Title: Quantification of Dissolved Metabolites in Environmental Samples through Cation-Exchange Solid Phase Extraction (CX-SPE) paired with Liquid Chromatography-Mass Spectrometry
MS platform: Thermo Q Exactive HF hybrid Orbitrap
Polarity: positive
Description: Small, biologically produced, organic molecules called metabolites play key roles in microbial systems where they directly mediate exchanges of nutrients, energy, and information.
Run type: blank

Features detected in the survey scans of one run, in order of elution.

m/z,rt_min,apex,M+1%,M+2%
426.559,9.17,2.6e4,-,-
180.040,9.17,2.1e4,-,-
503.625,9.17,1.9e4,-,-
427.558,9.19,4.1e4,-,-
164.136,9.19,1.7e4,-,-
533.102,9.20,4.0e4,-,-
398.578,9.20,3.6e4,-,-
107.071,9.20,2.2e4,-,-
308.010,9.20,2.2e4,-,-
227.139,9.20,2.1e4,-,-
220.133,9.20,1.9e4,-,-
275.277,9.20,1.9e4,-,-
485.516,9.20,1.8e4,-,-
149.060,9.20,1.6e4,-,-
397.580,9.22,4.7e4,-,-
166.053,9.22,3.2e4,-,-
369.599,9.22,2.6e4,-,-
229.199,9.22,2.0e4,-,-
243.150,9.22,2.0e4,-,-
185.165,9.22,1.9e4,-,-
157.134,9.22,1.8e4,-,-
109.102,9.22,1.7e4,-,-
211.868,9.22,1.6e4,-,-
207.124,9.22,1.5e4,-,-
105.045,9.23,9.5e4,-,-
217.089,9.23,2.1e4,-,-
96.058,9.23,2.0e4,-,-
138.969,9.23,2.0e4,-,-
148.112,9.23,1.5e4,-,-
464.993,9.25,3.4e4,-,-
122.060,9.25,2.2e4,-,-
133.983,9.25,2.1e4,-,-
202.022,9.27,3.2e4,-,-
134.081,9.27,2.6e4,-,-
496.221,9.27,2.2e4,-,-
184.170,9.27,2.0e4,-,-
474.145,9.30,7.1e4,-,-
580.687,9.30,2.3e4,-,-
379.172,9.30,1.9e4,-,-
427.155,9.31,1.7e4,-,-
506.039,9.31,1.5e4,-,-
152.071,9.33,2.5e4,-,-
272.152,9.33,1.8e4,-,-
135.067,9.33,1.6e4,-,-
340.619,9.34,2.4e4,-,-
170.027,9.34,2.1e4,-,-
229.072,9.34,2.0e4,-,-
251.223,9.36,2.0e4,-,-
230.150,9.36,2.0e4,-,-
232.062,9.38,3.2e4,-,-
462.143,9.38,2.1e4,-,-
261.121,9.38,2.0e4,-,-
486.020,9.38,1.7e4,-,-
107.050,9.39,3.6e4,-,-
521.217,9.39,3.3e4,-,-
579.688,9.39,3.0e4,-,-
91.042,9.39,2.2e4,-,-
358.163,9.39,2.1e4,-,-
421.582,9.39,1.9e4,-,-
372.961,9.39,1.8e4,-,-
412.992,9.39,1.8e4,-,-
336.180,9.39,1.8e4,-,-
416.374,9.39,1.5e4,-,-
141.000,9.41,1.4e5,-,-
135.044,9.41,4.1e4,-,-
456.156,9.41,2.4e4,-,-
142.123,9.41,2.1e4,-,-
401.248,9.41,1.9e4,-,-
113.060,9.41,1.8e4,-,-
88.022,9.41,1.7e4,-,-
136.022,9.42,5.9e4,-,-
370.963,9.42,3.1e4,-,-
400.888,9.42,2.1e4,-,-
407.050,9.42,2.1e4,-,-
171.076,9.42,2.0e4,-,-
554.733,9.42,1.9e4,-,-
209.154,9.42,1.9e4,-,-
108.081,9.42,1.8e4,-,-
185.129,9.42,1.8e4,-,-
361.603,9.42,1.6e4,-,-
111.081,9.42,1.5e4,-,-
456.027,9.44,8.5e4,-,-
251.055,9.44,6.6e4,-,-
458.025,9.44,4.3e4,-,-
475.143,9.44,4.2e4,43,-
245.186,9.44,2.8e4,-,-
336.326,9.44,2.6e4,-,-
189.087,9.44,2.3e4,-,-
335.158,9.44,1.9e4,-,-
551.211,9.44,1.8e4,-,-
156.102,9.44,1.8e4,-,-
168.065,9.44,1.7e4,-,-
89.108,9.44,1.5e4,-,-
256.059,9.45,6.7e4,-,-
315.301,9.45,1.7e4,-,-
362.023,9.47,2.1e4,-,-
109.102,9.47,1.8e4,-,-
67.030,9.47,1.7e4,-,-
158.118,9.47,1.7e4,-,-
136.022,9.48,4.9e4,-,-
178.058,9.48,3.0e4,-,-
227.175,9.48,1.9e4,-,-
215.088,9.48,1.8e4,-,-
227.139,9.48,1.7e4,-,-
140.034,9.48,1.5e4,-,-
158.081,9.52,2.0e4,-,-
236.081,9.53,5.5e4,-,-
237.076,9.53,2.4e4,-,-
496.221,9.53,2.1e4,-,-
515.988,9.53,1.9e4,-,-
186.222,9.53,1.9e4,-,-
164.107,9.53,1.9e4,-,-
189.074,9.53,1.7e4,-,-
252.049,9.55,7.6e4,-,-
416.216,9.55,2.5e4,-,-
505.221,9.55,2.1e4,-,-
561.209,9.55,1.7e4,-,-
296.053,9.56,2.7e4,-,-
350.612,9.56,2.3e4,-,-
104.107,9.56,1.7e4,-,-
189.027,9.58,4.0e4,-,-
167.045,9.58,3.1e4,-,-
224.100,9.58,2.5e4,-,-
434.039,9.58,1.9e4,-,-
113.083,9.61,1.3e5,-,-
138.066,9.61,1.3e5,-,-
143.118,9.61,1.3e5,-,-
146.093,9.61,1.2e5,-,-
139.087,9.61,1.1e5,-,-
157.097,9.61,1.1e5,-,-
226.122,9.61,1.1e5,-,-
160.108,9.61,1.0e5,-,-
180.113,9.61,9.2e4,-,-
123.092,9.61,9.2e4,-,-
107.061,9.61,8.6e4,-,-
141.113,9.61,8.1e4,-,-
153.102,9.61,7.8e4,-,-
257.151,9.61,7.7e4,-,-
108.056,9.61,7.3e4,-,-
169.097,9.61,6.5e4,-,-
134.071,9.61,6.3e4,-,-
100.040,9.61,5.6e4,-,-
155.082,9.61,5.3e4,-,-
127.050,9.61,5.1e4,-,-
195.088,9.61,5.0e4,-,-
229.119,9.61,5.0e4,-,-
439.211,9.61,4.3e4,-,-
137.071,9.61,4.2e4,-,-
135.055,9.61,3.7e4,-,-
244.119,9.61,3.7e4,-,-
227.220,9.61,3.4e4,-,-
194.129,9.61,3.3e4,-,-
76.076,9.61,3.3e4,-,-
120.081,9.61,3.1e4,-,-
247.166,9.61,2.9e4,-,-
128.071,9.61,2.9e4,-,-
298.177,9.61,2.7e4,-,-
96.056,9.63,1.4e5,-,-
167.093,9.63,1.4e5,-,-
152.082,9.63,1.2e5,-,-
184.108,9.63,1.1e5,-,-
148.087,9.63,1.1e5,-,-
175.098,9.63,1.1e5,-,-
177.114,9.63,1.0e5,-,-
207.124,9.63,1.0e5,-,-
272.144,9.63,9.1e4,-,-
202.108,9.63,9.0e4,-,-
182.129,9.63,8.3e4,-,-
139.123,9.63,8.0e4,-,-
144.077,9.63,8.0e4,-,-
153.077,9.63,7.1e4,-,-
123.056,9.63,7.0e4,-,-
120.056,9.63,6.7e4,-,-
141.066,9.63,6.2e4,-,-
164.082,9.63,6.1e4,-,-
168.077,9.63,5.5e4,-,-
176.093,9.63,5.5e4,-,-
189.114,9.63,5.4e4,-,-
191.129,9.63,5.2e4,-,-
162.103,9.63,4.9e4,-,-
161.092,9.63,4.7e4,-,-
130.061,9.63,3.3e4,-,-
84.081,9.63,2.9e4,-,-
399.347,9.63,2.8e4,-,-
134.097,9.63,2.1e4,-,-
133.064,9.64,2.9e4,-,-
68.050,9.64,2.6e4,-,-
452.322,9.64,2.3e4,-,-
289.176,9.64,1.9e4,-,-
115.051,9.66,5.7e4,-,-
175.108,9.66,2.9e4,-,-
144.081,9.66,2.7e4,-,-
540.231,9.66,2.3e4,-,-
230.248,9.67,2.8e4,-,-
167.045,9.67,2.2e4,-,-
70.041,9.67,1.8e4,-,-
108.045,9.69,2.0e4,-,-
97.051,9.69,2.0e4,-,-
532.721,9.70,3.5e4,-,-
475.705,9.70,3.0e4,-,-
474.646,9.70,2.6e4,-,-
425.179,9.70,2.2e4,-,-
93.034,9.70,2.2e4,-,-
375.081,9.70,2.2e4,-,-
361.603,9.70,1.8e4,-,-
107.090,9.70,1.7e4,-,-
272.152,9.70,1.5e4,-,-
93.041,9.72,1.3e5,-,-
166.975,9.72,7.8e4,-,-
340.619,9.72,2.7e4,-,-
335.158,9.72,2.4e4,-,-
108.081,9.72,1.9e4,-,-
173.071,9.72,1.9e4,-,-
550.709,9.72,1.7e4,-,-
150.091,9.72,1.6e4,-,-
133.062,9.73,2.2e4,-,-
554.734,9.73,2.1e4,-,-
561.209,9.73,1.8e4,-,-
112.040,9.73,1.7e4,-,-
485.135,9.73,1.6e4,-,-
165.066,9.75,2.7e4,-,-
178.058,9.77,2.9e4,-,-
142.123,9.77,2.3e4,-,-
166.086,9.77,2.1e4,-,-
91.042,9.77,2.0e4,-,-
230.150,9.77,1.9e4,-,-
207.124,9.77,1.9e4,-,-
431.014,9.78,8.1e4,-,-
371.092,9.78,2.3e4,-,-
379.592,9.78,2.1e4,-,-
411.261,9.78,2.1e4,-,-
401.248,9.78,2.1e4,-,-
293.039,9.78,1.7e4,-,-
243.150,9.78,1.7e4,-,-
152.071,9.78,1.6e4,-,-
208.170,9.80,1.5e4,-,-
113.060,9.81,2.4e4,-,-
302.305,9.81,1.9e4,-,-
176.139,9.83,2.1e4,-,-
462.144,9.83,1.8e4,-,-
261.121,9.83,1.8e4,-,-
372.962,9.83,1.5e4,-,-
343.296,9.84,2.9e4,-,-
209.154,9.84,2.1e4,-,-
98.985,9.84,2.0e4,-,-
100.113,9.86,1.3e5,-,-
429.198,9.86,3.3e4,-,-
103.956,9.86,2.5e4,-,-
358.162,9.86,2.3e4,-,-
150.113,9.86,2.0e4,-,-
138.969,9.86,1.9e4,-,-
136.971,9.86,1.9e4,-,-
104.107,9.86,1.9e4,-,-
350.612,9.86,1.7e4,-,-
413.988,9.88,9.0e4,-,-
203.053,9.88,6.6e4,-,-
369.102,9.88,2.8e4,-,-
154.050,9.88,2.7e4,-,-
561.082,9.88,2.6e4,-,-
353.207,9.88,2.3e4,-,-
448.165,9.88,2.1e4,-,-
380.174,9.88,2.0e4,-,-
315.301,9.88,1.9e4,-,-
138.055,9.88,1.7e4,-,-
245.150,9.88,1.6e4,-,-
336.326,9.89,3.2e4,-,-
135.044,9.89,1.9e4,-,-
470.207,9.89,1.9e4,-,-
318.300,9.89,1.6e4,-,-
79.042,9.91,2.2e4,-,-
131.163,9.91,1.8e4,-,-
86.097,9.91,1.7e4,-,-
133.064,9.92,2.6e4,-,-
492.324,9.92,2.5e4,-,-
385.197,9.92,2.0e4,-,-
136.076,9.92,1.9e4,-,-
128.071,9.92,1.8e4,-,-
212.033,9.94,1.4e5,-,-
467.147,9.94,6.8e4,-,-
111.017,9.94,4.2e4,-,-
397.398,9.94,2.2e4,-,-
229.072,9.94,2.0e4,-,-
195.113,9.94,1.6e4,-,-
187.144,9.95,9.4e4,-,-
233.112,9.95,1.9e4,-,-
186.222,9.95,1.8e4,-,-
158.118,9.95,1.8e4,-,-
413.266,9.95,1.5e4,-,-
237.076,9.97,2.5e4,-,-
313.996,9.97,2.2e4,-,-
229.199,9.97,1.9e4,-,-
587.249,9.97,1.7e4,-,-
153.066,9.97,1.6e4,-,-
211.294,9.98,3.0e4,-,-
563.079,9.98,1.7e4,-,-
162.113,10.00,8.9e4,-,-
351.991,10.00,2.2e4,-,-
160.133,10.00,2.2e4,-,-
281.150,10.00,1.9e4,-,-
141.102,10.00,1.5e4,-,-
158.081,10.02,2.4e4,-,-
157.134,10.02,1.9e4,-,-
336.181,10.02,1.8e4,-,-
226.108,10.03,1.7e4,-,-
231.043,10.03,1.6e4,-,-
275.991,10.05,7.6e4,-,-
487.079,10.05,4.7e4,-,-
348.134,10.05,3.3e4,-,-
242.223,10.05,2.9e4,-,-
102.055,10.05,2.8e4,-,-
490.710,10.05,1.7e4,-,-
318.300,10.05,1.5e4,-,-
175.098,10.06,1.7e4,-,-
109.102,10.06,1.7e4,-,-
465.097,10.06,1.6e4,-,-
406.203,10.08,3.7e4,-,-
128.057,10.08,3.4e4,-,-
249.124,10.08,1.6e4,-,-
255.106,10.08,1.5e4,-,-
74.061,10.09,1.4e5,-,-
120.066,10.09,1.3e5,-,-
466.122,10.09,2.7e4,-,-
212.901,10.09,2.7e4,-,-
397.974,10.09,2.4e4,-,-
217.107,10.09,2.2e4,-,-
215.088,10.09,1.7e4,-,-
587.248,10.11,1.9e4,-,-
148.112,10.11,1.7e4,-,-
113.046,10.11,1.7e4,-,-
159.031,10.13,1.8e4,-,-
421.582,10.13,1.7e4,-,-
147.040,10.14,3.0e4,-,-
158.096,10.14,1.7e4,-,-
106.053,10.16,4.7e4,-,-
245.150,10.16,1.7e4,-,-
407.050,10.16,1.6e4,-,-
315.301,10.16,1.5e4,-,-
385.099,10.17,5.7e4,-,-
469.705,10.17,2.8e4,-,-
173.071,10.17,2.0e4,-,-
167.093,10.17,1.9e4,-,-
505.221,10.17,1.5e4,-,-
236.149,10.19,3.2e4,-,-
129.041,10.19,3.0e4,-,-
574.205,10.19,1.8e4,-,-
174.011,10.21,8.9e4,-,-
152.029,10.21,6.2e4,-,-
61.042,10.21,1.5e4,-,-
171.074,10.22,2.3e4,-,-
415.132,10.24,1.8e4,-,-
596.187,10.24,1.8e4,-,-
147.055,10.24,1.5e4,-,-
98.985,10.25,1.6e4,-,-
353.043,10.28,2.2e4,-,-
576.193,10.28,1.8e4,-,-
140.107,10.28,1.6e4,-,-
138.055,10.28,1.5e4,-,-
139.075,10.28,1.5e4,-,-
141.955,10.30,2.0e4,-,-
615.261,10.30,1.9e4,-,-
131.163,10.30,1.6e4,-,-
157.170,10.32,2.2e4,-,-
164.107,10.32,1.9e4,-,-
397.398,10.32,1.7e4,-,-
135.055,10.32,1.6e4,-,-
304.175,10.32,1.6e4,-,-
156.102,10.32,1.6e4,-,-
539.227,10.33,6.6e4,-,-
134.081,10.33,3.1e4,-,-
447.691,10.35,6.9e4,-,-
245.021,10.35,2.5e4,-,-
223.038,10.39,6.4e4,-,-
161.092,10.39,5.4e4,-,-
205.068,10.39,4.9e4,-,-
240.065,10.39,3.7e4,-,-
170.118,10.39,1.6e4,-,-
515.988,10.39,1.6e4,-,-
267.002,10.41,2.1e4,-,-
416.373,10.41,1.6e4,-,-
98.985,10.43,1.7e4,-,-
145.986,10.44,2.7e4,-,-
189.087,10.44,2.1e4,-,-
360.150,10.44,1.5e4,-,-
133.063,10.46,2.1e4,-,-
148.112,10.46,1.5e4,-,-
157.080,10.46,1.5e4,-,-
100.051,10.47,1.4e5,-,-
170.129,10.47,1.4e5,-,-
181.108,10.47,1.4e5,-,-
114.067,10.47,1.4e5,-,-
155.093,10.47,1.4e5,-,-
141.113,10.47,1.3e5,-,-
74.061,10.47,1.3e5,-,-
167.093,10.47,1.2e5,-,-
146.092,10.47,1.2e5,-,-
143.118,10.47,1.2e5,-,-
141.102,10.47,1.2e5,-,-
170.092,10.47,1.2e5,-,-
139.123,10.47,1.1e5,-,-
149.082,10.47,1.0e5,-,-
